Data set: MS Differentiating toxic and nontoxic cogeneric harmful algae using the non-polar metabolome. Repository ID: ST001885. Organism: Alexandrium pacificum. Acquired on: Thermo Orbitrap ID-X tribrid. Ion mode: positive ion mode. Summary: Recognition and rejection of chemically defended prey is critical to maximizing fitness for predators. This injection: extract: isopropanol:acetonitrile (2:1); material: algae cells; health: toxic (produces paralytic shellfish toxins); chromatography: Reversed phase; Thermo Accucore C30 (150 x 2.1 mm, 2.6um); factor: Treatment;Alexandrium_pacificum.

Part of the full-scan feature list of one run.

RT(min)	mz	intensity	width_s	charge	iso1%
0.86	370.222	1.2e6	8	-	-
0.86	253.143	1.1e6	5	-	-
0.86	460.254	1.1e6	7	1	31
0.86	327.180	1.1e6	5	-	-
0.86	311.185	9.4e5	8	-	-
0.86	348.202	8.8e5	7	-	-
0.86	462.270	8.7e5	16	-	-
0.86	446.238	8.7e5	7	1	26
0.86	591.425	8.4e5	4	1	33
0.86	472.254	7.9e5	7	-	-
0.86	448.254	7.6e5	10	1	32
0.86	362.254	7.2e5	10	-	-
0.86	406.243	6.6e5	8	-	-
0.86	298.201	6.3e5	4	-	-
0.86	309.170	6.2e5	7	-	-
0.86	357.191	6.1e5	4	-	-
0.86	284.186	5.7e5	4	-	-
0.86	412.233	5.3e5	7	-	-
0.87	300.217	2.9e6	4	1	18
0.87	358.222	2.8e6	7	1	18
0.87	372.238	2.7e6	7	1	22
0.87	414.249	1.8e6	7	-	-
0.87	560.343	1.6e6	4	1	25
0.87	430.243	1.5e6	7	1	28
0.87	348.238	1.4e6	4	1	19
0.87	362.217	1.1e6	8	-	-
0.87	488.285	1.1e6	12	1	26
0.87	267.159	1.0e6	7	-	-
0.87	341.196	1.0e6	8	-	-
0.87	334.222	9.8e5	5	-	-
0.87	504.280	7.7e5	7	-	-
0.87	320.207	6.9e5	6	-	-
0.87	406.280	6.2e5	7	-	-
0.87	195.138	6.2e5	6	-	-
0.87	313.201	5.9e5	10	-	-
0.87	426.249	5.9e5	9	-	-
0.87	383.206	5.7e5	6	-	-
0.87	273.170	5.1e5	4	-	-
0.88	402.249	2.8e6	10	1	27
0.88	418.244	1.9e6	7	1	29
0.88	390.249	1.7e6	9	1	25
0.88	299.185	1.5e6	4	-	-
0.88	489.269	1.3e6	3	1	29
0.88	609.436	1.1e6	4	1	47
0.88	251.164	9.0e5	6	-	-
0.88	213.149	7.8e5	3	-	-
0.88	281.175	7.6e5	9	-	-
0.88	258.206	7.5e5	3	-	-
0.88	434.275	7.4e5	10	1	30
0.88	364.233	6.9e5	7	-	-
0.88	371.206	5.6e5	6	-	-
0.89	344.243	3.0e6	6	1	20
0.89	416.264	2.8e6	7	1	22
0.89	386.254	2.5e6	9	1	24
0.89	446.275	2.3e6	8	1	21
0.89	328.212	2.1e6	7	1	25
0.89	342.227	1.5e6	8	-	-
0.89	444.259	1.5e6	9	-	-
0.89	283.154	1.4e6	8	1	24
0.89	226.180	1.3e6	3	-	-
0.89	370.259	1.3e6	9	1	27
0.89	458.275	1.3e6	12	-	-
0.89	490.301	1.3e6	13	1	25
0.89	384.238	9.7e5	7	-	-
0.89	325.201	9.4e5	6	-	-
0.89	534.327	8.8e5	5	1	35
0.89	244.191	7.7e5	3	-	-
0.89	486.270	7.3e5	7	-	-
0.89	343.211	6.1e5	6	-	-
0.89	412.269	5.9e5	11	-	-
0.89	1479.006	5.5e5	3	1	66
0.89	516.280	5.5e5	11	-	-
0.89	312.217	5.2e5	6	-	-
0.89	355.211	5.1e5	10	-	-
0.90	314.233	3.8e6	4	1	17
0.90	388.233	3.3e6	7	1	20
0.90	269.175	3.0e6	4	1	13
0.90	171.149	2.0e6	3	-	-
0.90	474.306	1.6e6	13	-	-
0.90	392.264	1.4e6	5	1	20
0.90	472.290	1.3e6	12	1	30
0.90	297.170	1.2e6	8	-	-
0.90	474.270	1.1e6	11	1	23
0.90	233.154	8.3e5	4	-	-
0.90	518.296	7.8e5	11	1	29
0.90	351.180	7.4e5	5	-	-
0.91	302.196	4.0e6	4	1	20
0.91	345.272	3.7e6	3	1	24
0.91	388.269	2.8e6	10	1	29
0.91	343.259	2.0e6	3	1	22
0.91	358.259	1.4e6	14	-	-
0.91	418.280	1.4e6	14	1	22
0.91	285.170	1.2e6	4	-	-
0.91	384.274	1.2e6	11	1	28
0.91	332.243	7.9e5	8	-	-
0.91	346.259	7.4e5	9	-	-
0.91	500.285	6.8e5	10	1	27
0.91	514.301	6.6e5	12	-	-
0.91	265.180	5.4e5	8	-	-
0.92	432.259	2.4e6	9	1	23
0.92	518.332	1.0e6	14	1	34
0.92	476.285	9.8e5	13	1	33
0.92	456.259	8.5e5	10	-	-
0.92	442.244	7.5e5	8	-	-
0.92	544.312	6.0e5	12	-	-
0.92	323.185	6.0e5	10	-	-
0.92	351.217	5.8e5	4	-	-
0.92	530.296	5.6e5	11	-	-
0.92	506.296	5.1e5	11	-	-
0.93	460.290	2.4e6	8	1	29
0.93	372.274	2.0e6	11	1	24
0.93	400.269	1.8e6	10	1	22
0.93	402.285	1.3e6	22	1	23
0.93	428.264	1.2e6	12	-	-
0.93	516.317	1.1e6	13	1	30
0.93	398.254	8.0e5	10	-	-
0.93	227.164	7.6e5	4	-	-
0.93	209.154	6.2e5	7	-	-
0.93	288.217	5.1e5	5	-	-
0.94	404.264	2.7e6	10	1	19
0.94	432.296	2.7e6	5	1	21
0.94	316.248	2.5e6	4	1	20
0.94	428.301	1.4e6	17	-	-
0.94	271.190	1.1e6	3	-	-
0.94	532.312	8.9e5	12	1	29
0.94	360.274	8.1e5	9	1	20
0.94	272.222	7.9e5	4	-	-
0.94	470.275	6.3e5	12	-	-
0.94	484.290	6.2e5	12	-	-
0.94	528.317	6.0e5	13	-	-
0.94	369.227	5.8e5	7	-	-
0.95	430.280	2.3e6	12	1	28
0.95	486.306	1.1e6	12	-	-
0.95	408.259	9.2e5	4	-	-
0.95	462.306	7.6e5	12	-	-
0.95	253.180	6.1e5	11	-	-
0.96	328.248	2.3e6	7	1	20
0.96	414.285	1.2e6	20	1	31
0.96	553.262	1.5e6	3	1	23
0.96	283.190	1.4e6	7	-	-
0.96	531.280	7.9e5	3	-	-
0.97	502.301	1.3e6	12	1	28
0.97	500.322	1.2e6	17	-	-
0.97	530.332	8.6e5	16	1	26
0.97	546.327	8.2e5	12	-	-
0.97	572.343	5.9e5	14	-	-
0.97	376.269	5.9e5	10	-	-
0.97	295.190	5.7e5	12	-	-
0.97	460.327	5.3e5	31	-	-
0.97	492.332	5.1e5	2	-	-
0.98	573.411	3.4e6	3	1	29
0.98	228.196	3.0e6	4	1	13
0.98	649.467	2.6e6	3	1	37
0.98	550.335	2.2e6	3	1	30
0.98	588.374	2.1e6	4	1	39
0.98	286.238	1.9e6	3	1	16
0.98	631.457	1.9e6	3	1	35
0.98	241.180	1.7e6	3	1	10
0.98	223.169	1.6e6	3	-	-
0.98	416.301	1.6e6	9	1	25
0.98	666.494	1.2e6	3	1	43
0.98	502.337	1.1e6	15	1	23
0.98	448.290	1.1e6	11	1	27
0.98	442.280	1.1e6	12	-	-
0.98	1049.771	1.0e6	3	1	61
0.98	510.343	9.6e5	3	1	42
0.98	504.317	9.3e5	13	1	32
0.98	514.337	8.6e5	16	-	-
0.98	456.296	8.4e5	13	1	28
0.98	685.444	6.9e5	4	1	43
0.98	694.525	6.0e5	3	-	-
0.98	618.385	5.8e5	6	-	-
0.98	329.196	5.7e5	12	-	-
0.98	426.285	5.6e5	13	-	-
0.98	558.327	5.5e5	15	-	-
0.98	504.353	5.5e5	23	-	-
0.98	574.359	5.5e5	20	-	-
0.98	671.449	5.3e5	3	1	52
0.98	476.322	5.2e5	18	-	-
0.98	590.353	5.1e5	13	-	-
0.99	339.217	5.7e5	12	-	-
0.99	484.327	5.6e5	27	-	-
1.01	343.188	1.4e6	3	-	-
1.01	458.311	1.1e6	20	-	-
1.02	342.264	2.7e6	4	1	23
1.02	297.206	1.4e6	7	1	24
1.02	199.181	1.0e6	3	-	-
1.02	341.232	8.8e5	5	1	18
1.02	486.343	8.3e5	28	-	-
1.02	390.285	7.6e5	9	-	-
1.02	546.364	6.8e5	13	-	-
1.02	532.348	5.6e5	23	-	-
1.02	558.364	5.1e5	25	-	-
1.03	386.290	2.5e6	6	1	21
1.03	578.369	1.2e6	5	1	35
1.03	412.306	7.4e5	14	-	-
1.03	965.713	7.3e5	3	1	66
1.03	470.311	6.6e5	20	1	35
1.04	444.296	2.0e6	15	1	25
1.04	576.353	8.5e5	3	1	30
